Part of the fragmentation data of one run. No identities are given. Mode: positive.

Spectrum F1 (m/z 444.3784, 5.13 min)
mass_to_charge = np.array([59.063,195.036,233.154,299.146,315.183,364.345,384.209,399.255,426.397,427.285,427.311,427.343,427.369,444.378])
rel = np.array([42,9,5,7,9,5,9,36,4,6,14,12,9,100])

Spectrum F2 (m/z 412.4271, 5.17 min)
mass_to_charge = np.array([59.063,87.046,196.043,203.126,217.013,232.981,293.006,352.057,367.280,395.261,395.283,395.350,395.397,412.424])
rel = np.array([92,13,10,11,11,17,27,18,11,50,20,31,19,100])

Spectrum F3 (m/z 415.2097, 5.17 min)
mass_to_charge = np.array([57.073,85.067,119.087,195.036,221.085,232.983,239.238,323.299,341.299,354.941,355.736,359.305,397.358,415.211])
rel = np.array([2,10,33,5,2,3,2,2,30,5,4,7,5,100])

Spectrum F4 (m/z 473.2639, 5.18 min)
mass_to_charge = np.array([59.063,116.968,134.985,195.036,201.047,237.082,279.094,361.157,413.170,417.151,417.164,473.263])
rel = np.array([18,1,1,13,2,1,6,1,1,1,4,100])

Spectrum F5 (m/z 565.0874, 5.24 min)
mass_to_charge = np.array([195.035,310.995,329.006,353.042,371.055])
rel = np.array([30,6,13,5,100])

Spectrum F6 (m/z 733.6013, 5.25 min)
mass_to_charge = np.array([184.073,675.541])
rel = np.array([28,100])

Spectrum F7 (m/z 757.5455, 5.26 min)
mass_to_charge = np.array([514.457,638.450,697.524,757.536])
rel = np.array([11,24,100,37])

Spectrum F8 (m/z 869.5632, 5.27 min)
mass_to_charge = np.array([184.073,675.540,869.566])
rel = np.array([18,100,12])

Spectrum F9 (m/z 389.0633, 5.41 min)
mass_to_charge = np.array([116.968,195.036,371.054,389.063])
rel = np.array([27,100,21,6])

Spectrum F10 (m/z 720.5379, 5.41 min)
mass_to_charge = np.array([184.073,280.269,346.018,461.792,500.478,518.491,621.352,650.423,654.418,680.439,690.995,703.449,720.536])
rel = np.array([6,2,3,2,10,9,43,4,5,7,8,6,100])

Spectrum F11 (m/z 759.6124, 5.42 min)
mass_to_charge = np.array([184.074,701.561])
rel = np.array([37,100])

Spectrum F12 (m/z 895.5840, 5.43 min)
mass_to_charge = np.array([184.073,701.558,895.591])
rel = np.array([17,100,14])

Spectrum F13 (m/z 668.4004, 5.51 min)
mass_to_charge = np.array([159.079,215.143,253.122,539.252,595.316,623.347,651.383,668.400])
rel = np.array([10,7,5,9,32,11,100,19])

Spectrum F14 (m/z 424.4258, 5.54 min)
mass_to_charge = np.array([59.063,149.022,162.947,230.250,239.149,250.255,355.252,355.752,364.258,364.758,373.261,407.333,407.377,424.426])
rel = np.array([69,9,13,10,32,10,30,9,100,18,12,12,10,57])

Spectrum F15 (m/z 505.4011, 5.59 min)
mass_to_charge = np.array([59.063,444.987,505.400])
rel = np.array([46,2,100])

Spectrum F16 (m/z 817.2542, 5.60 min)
mass_to_charge = np.array([59.063,179.107,184.072,184.081,195.036,219.174,220.179,233.195,688.394,744.469,759.565,800.506,800.538,817.256])
rel = np.array([9,2,2,1,3,10,6,4,2,2,2,4,4,100])

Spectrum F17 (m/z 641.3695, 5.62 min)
mass_to_charge = np.array([116.968,195.036,371.062,565.085,583.243,641.378])
rel = np.array([9,100,17,15,4,23])

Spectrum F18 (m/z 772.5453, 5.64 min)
mass_to_charge = np.array([184.072,491.457,529.499,653.470,711.563,712.545,772.553])
rel = np.array([17,1,1,6,5,26,100])

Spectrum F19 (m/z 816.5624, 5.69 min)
mass_to_charge = np.array([184.073,195.036,196.040,219.174,220.178,233.190,622.464,711.545,757.408,758.563,799.525,799.562,799.625,816.566])
rel = np.array([11,17,5,15,6,7,4,4,7,35,4,6,5,100])

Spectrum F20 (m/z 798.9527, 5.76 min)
mass_to_charge = np.array([184.073])
rel = np.array([100])

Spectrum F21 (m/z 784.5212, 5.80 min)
mass_to_charge = np.array([184.073,219.174])
rel = np.array([31,100])

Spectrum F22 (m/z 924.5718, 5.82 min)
mass_to_charge = np.array([184.073,730.536,924.567])
rel = np.array([12,100,29])

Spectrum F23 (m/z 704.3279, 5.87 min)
mass_to_charge = np.array([184.074,185.076])
rel = np.array([100,16])

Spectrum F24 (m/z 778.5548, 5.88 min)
mass_to_charge = np.array([146.982,184.073,573.488,595.470,703.575,719.462])
rel = np.array([10,10,23,72,6,100])

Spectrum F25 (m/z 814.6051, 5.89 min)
mass_to_charge = np.array([184.074,756.553,814.605])
rel = np.array([13,100,19])

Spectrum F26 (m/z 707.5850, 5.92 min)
mass_to_charge = np.array([184.073,185.077,186.077,187.081,703.565,705.336,707.585])
rel = np.array([20,10,11,3,1,1,100])

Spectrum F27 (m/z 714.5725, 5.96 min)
mass_to_charge = np.array([184.072,502.498,520.489,542.491,573.496,666.483,703.576,714.566])
rel = np.array([49,4,4,23,18,56,100,15])

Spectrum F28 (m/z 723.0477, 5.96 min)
mass_to_charge = np.array([184.075,280.261,281.266,462.797,502.498,503.504,520.512,521.511,656.456,682.442,683.443,693.519,703.586,723.051])
rel = np.array([1,2,1,2,8,6,6,4,1,3,1,7,2,100])

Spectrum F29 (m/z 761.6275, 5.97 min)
mass_to_charge = np.array([184.074,703.575,761.624])
rel = np.array([25,100,12])

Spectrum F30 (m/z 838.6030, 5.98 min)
mass_to_charge = np.array([184.073,780.554,838.606])
rel = np.array([12,100,15])

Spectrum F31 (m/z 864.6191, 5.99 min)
mass_to_charge = np.array([184.073,806.569,864.622])
rel = np.array([11,100,14])

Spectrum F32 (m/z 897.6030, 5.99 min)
mass_to_charge = np.array([184.073,703.574,897.602])
rel = np.array([18,100,17])

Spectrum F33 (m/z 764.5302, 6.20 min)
mass_to_charge = np.array([184.073,623.504,706.539,706.589])
rel = np.array([100,86,40,20])

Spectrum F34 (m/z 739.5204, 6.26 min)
mass_to_charge = np.array([184.073,556.504,680.495])
rel = np.array([4,61,100])

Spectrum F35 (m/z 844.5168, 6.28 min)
mass_to_charge = np.array([162.958,184.072,661.425,661.462,785.448,785.584,786.579,844.520])
rel = np.array([1,2,4,2,23,2,17,100])

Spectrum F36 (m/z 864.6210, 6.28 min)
mass_to_charge = np.array([184.073,806.568,864.617])
rel = np.array([11,100,17])

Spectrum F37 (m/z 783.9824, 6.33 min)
mass_to_charge = np.array([125.000,184.073,185.076,781.053])
rel = np.array([5,100,27,5])

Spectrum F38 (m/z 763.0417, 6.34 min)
mass_to_charge = np.array([86.099,124.997,127.004,184.074,185.076,186.078,187.078])
rel = np.array([5,6,5,100,51,54,10])

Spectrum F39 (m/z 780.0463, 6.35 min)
mass_to_charge = np.array([184.073,185.076,721.475,758.569,759.571,760.572])
rel = np.array([51,6,4,69,100,43])

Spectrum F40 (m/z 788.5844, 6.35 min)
mass_to_charge = np.array([184.073,185.078,186.077,502.330,605.515,758.543,758.571,759.559,759.581,760.563,760.598,782.586,783.574,784.573])
rel = np.array([86,22,15,14,11,15,41,23,49,15,14,48,100,36])

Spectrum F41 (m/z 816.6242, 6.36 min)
mass_to_charge = np.array([184.074,758.570,816.621])
rel = np.array([14,100,14])

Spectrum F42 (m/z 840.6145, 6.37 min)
mass_to_charge = np.array([184.073,782.570,840.617])
rel = np.array([13,100,13])

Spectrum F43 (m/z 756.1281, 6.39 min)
mass_to_charge = np.array([125.000,184.073,185.079,754.151])
rel = np.array([5,100,5,4])

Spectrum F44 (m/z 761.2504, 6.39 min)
mass_to_charge = np.array([184.074,185.077,186.078])
rel = np.array([100,33,21])

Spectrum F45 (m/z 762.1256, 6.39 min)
mass_to_charge = np.array([184.073,185.077,186.078,187.080])
rel = np.array([100,43,36,5])

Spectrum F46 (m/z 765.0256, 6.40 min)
mass_to_charge = np.array([327.296,579.535,580.539,623.504,624.508])
rel = np.array([4,100,54,41,25])

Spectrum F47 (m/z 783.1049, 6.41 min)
mass_to_charge = np.array([184.073,185.077])
rel = np.array([100,10])

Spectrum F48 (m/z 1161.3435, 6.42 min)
mass_to_charge = np.array([184.073,758.563,759.569,780.547,781.557,782.566,783.572,784.582,804.550,805.550,806.566,1161.346])
rel = np.array([12,100,19,24,14,85,16,5,7,7,20,20])

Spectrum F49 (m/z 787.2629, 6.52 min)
mass_to_charge = np.array([184.073,185.076,186.077])
rel = np.array([100,31,19])

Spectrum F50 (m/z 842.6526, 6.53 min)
mass_to_charge = np.array([184.074,784.585])
rel = np.array([11,100])

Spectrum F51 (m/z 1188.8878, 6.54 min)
mass_to_charge = np.array([184.073,758.565,759.573,784.583,785.586,786.595,807.569,808.583,809.581,810.591])
rel = np.array([9,6,5,100,59,8,4,47,34,6])

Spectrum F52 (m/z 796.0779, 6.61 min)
mass_to_charge = np.array([184.073,623.497,747.494,748.492,766.570,784.582,785.587,796.066])
rel = np.array([100,6,7,5,15,43,35,8])

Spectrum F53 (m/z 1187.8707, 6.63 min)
mass_to_charge = np.array([184.073,758.569,759.575,766.571,772.582,773.587,784.581,785.586,786.593,806.560,807.564,808.582,809.581,810.587])
rel = np.array([9,11,6,7,23,13,100,40,6,22,15,29,8,4])

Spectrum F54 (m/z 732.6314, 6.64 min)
mass_to_charge = np.array([184.073,185.077,714.598])
rel = np.array([100,23,5])

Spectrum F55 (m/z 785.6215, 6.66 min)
mass_to_charge = np.array([125.000,184.073,185.076,783.065])
rel = np.array([5,100,39,13])

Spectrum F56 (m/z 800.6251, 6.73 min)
mass_to_charge = np.array([184.073,742.574,800.616])
rel = np.array([18,100,30])

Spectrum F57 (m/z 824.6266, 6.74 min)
mass_to_charge = np.array([184.073,766.573])
rel = np.array([22,100])

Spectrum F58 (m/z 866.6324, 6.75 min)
mass_to_charge = np.array([184.073,808.585,866.637])
rel = np.array([9,100,15])

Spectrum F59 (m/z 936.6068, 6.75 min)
mass_to_charge = np.array([184.073,742.572,936.603])
rel = np.array([10,100,25])

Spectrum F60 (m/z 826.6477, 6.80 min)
mass_to_charge = np.array([184.073,768.590,826.643])
rel = np.array([14,100,18])

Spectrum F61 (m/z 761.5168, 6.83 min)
mass_to_charge = np.array([125.000,184.073,185.076,759.142])
rel = np.array([7,100,40,15])

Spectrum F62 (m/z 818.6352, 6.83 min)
mass_to_charge = np.array([184.073,760.582])
rel = np.array([18,100])

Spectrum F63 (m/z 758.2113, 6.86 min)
mass_to_charge = np.array([184.073,185.075])
rel = np.array([100,4])

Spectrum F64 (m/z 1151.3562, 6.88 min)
mass_to_charge = np.array([184.072,760.583,761.587,762.590,782.565,783.569,1151.360])
rel = np.array([13,100,17,5,93,14,48])

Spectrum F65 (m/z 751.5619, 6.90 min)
mass_to_charge = np.array([203.180,361.274,362.277,364.262,387.289,388.293,390.277,391.281,484.282,485.287,609.520,610.527,733.534,749.140])
rel = np.array([5,87,100,6,13,17,59,53,7,10,7,84,7,5])

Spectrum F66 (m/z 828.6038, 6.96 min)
mass_to_charge = np.array([184.073,770.602,810.574,810.607,811.577,811.611,812.612,825.967,828.609])
rel = np.array([16,12,1,2,1,3,1,1,100])

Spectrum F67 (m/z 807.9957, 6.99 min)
mass_to_charge = np.array([184.073,786.601,787.604,788.604])
rel = np.array([42,84,100,31])

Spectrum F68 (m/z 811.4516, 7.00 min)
mass_to_charge = np.array([125.000,184.073,185.076,808.997])
rel = np.array([5,100,34,12])

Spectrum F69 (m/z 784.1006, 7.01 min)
mass_to_charge = np.array([184.074,185.076,761.595,762.590])
rel = np.array([100,5,6,6])

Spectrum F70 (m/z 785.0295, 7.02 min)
mass_to_charge = np.array([184.073,185.076])
rel = np.array([100,9])

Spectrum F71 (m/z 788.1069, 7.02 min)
mass_to_charge = np.array([125.000,184.074,185.077])
rel = np.array([4,100,22])

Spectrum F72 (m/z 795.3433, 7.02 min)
mass_to_charge = np.array([184.074,786.601,787.605])
rel = np.array([18,100,26])

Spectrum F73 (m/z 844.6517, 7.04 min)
mass_to_charge = np.array([184.074,786.600,844.654])
rel = np.array([11,100,15])

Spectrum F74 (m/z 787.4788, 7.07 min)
mass_to_charge = np.array([125.001,184.074,185.076,785.075])
rel = np.array([7,100,40,16])

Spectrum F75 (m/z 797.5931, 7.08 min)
mass_to_charge = np.array([184.073,185.076,625.518,749.512,786.600,787.599,788.607])
rel = np.array([100,5,8,11,74,7,4])

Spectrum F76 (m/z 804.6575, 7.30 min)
mass_to_charge = np.array([184.074,746.605,804.659])
rel = np.array([13,100,18])

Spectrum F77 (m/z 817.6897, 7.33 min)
mass_to_charge = np.array([184.074,759.570,759.637,817.679])
rel = np.array([31,9,100,54])

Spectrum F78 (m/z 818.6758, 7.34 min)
mass_to_charge = np.array([184.073,656.613,758.498,759.529,760.611])
rel = np.array([34,6,14,11,100])

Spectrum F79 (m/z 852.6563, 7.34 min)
mass_to_charge = np.array([184.073,794.602,852.646])
rel = np.array([12,100,40])

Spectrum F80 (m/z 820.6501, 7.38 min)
mass_to_charge = np.array([184.074,762.600])
rel = np.array([28,100])

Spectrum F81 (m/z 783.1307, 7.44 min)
mass_to_charge = np.array([184.074,185.077,236.242,599.557,602.572,603.585,641.569,758.568,760.592,762.600,763.615,764.641,765.635])
rel = np.array([100,6,5,5,5,9,5,4,6,10,4,10,13])

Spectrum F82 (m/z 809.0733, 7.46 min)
mass_to_charge = np.array([184.074,585.586,604.533,625.509,625.530,625.574,748.573,749.505,749.569,750.565,762.619,787.596,788.611,789.620])
rel = np.array([100,5,4,5,9,45,6,7,52,16,15,6,94,35])

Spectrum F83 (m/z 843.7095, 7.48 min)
mass_to_charge = np.array([184.073,785.651,843.703])
rel = np.array([18,100,13])

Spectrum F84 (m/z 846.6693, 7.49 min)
mass_to_charge = np.array([184.073,788.614,846.661])
rel = np.array([11,100,21])

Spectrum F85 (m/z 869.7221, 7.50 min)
mass_to_charge = np.array([184.073,811.592,811.666,869.718])
rel = np.array([17,5,100,12])

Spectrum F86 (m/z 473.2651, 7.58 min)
mass_to_charge = np.array([59.063,116.967,195.036,237.083,279.093,321.209,390.974,412.968,413.311,473.262])
rel = np.array([18,5,18,11,11,1,1,3,2,100])

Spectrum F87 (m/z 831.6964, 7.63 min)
mass_to_charge = np.array([184.073,773.650,831.695])
rel = np.array([32,67,100])

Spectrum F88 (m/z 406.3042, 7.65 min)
mass_to_charge = np.array([59.063,162.949,397.306,406.307])
rel = np.array([3,25,46,100])

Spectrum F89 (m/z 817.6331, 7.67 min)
mass_to_charge = np.array([184.073,185.075,186.075,759.568,799.658,800.674,817.643])
rel = np.array([14,3,2,27,1,1,100])

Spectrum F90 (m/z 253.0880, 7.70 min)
mass_to_charge = np.array([59.063,116.968,134.980,195.035,253.090])
rel = np.array([42,64,6,100,12])

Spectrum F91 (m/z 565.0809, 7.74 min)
mass_to_charge = np.array([195.035,268.952,282.277,310.309,310.996,329.010,371.055,565.078])
rel = np.array([25,4,8,7,7,9,100,5])

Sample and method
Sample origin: Homo sapiens
Run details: treatment: aromatase inhibitor therapy; method: positive mode; time: 3 months; material: serum; clinical group: stopped therapy within 6 months due to arthralgia
Dataset: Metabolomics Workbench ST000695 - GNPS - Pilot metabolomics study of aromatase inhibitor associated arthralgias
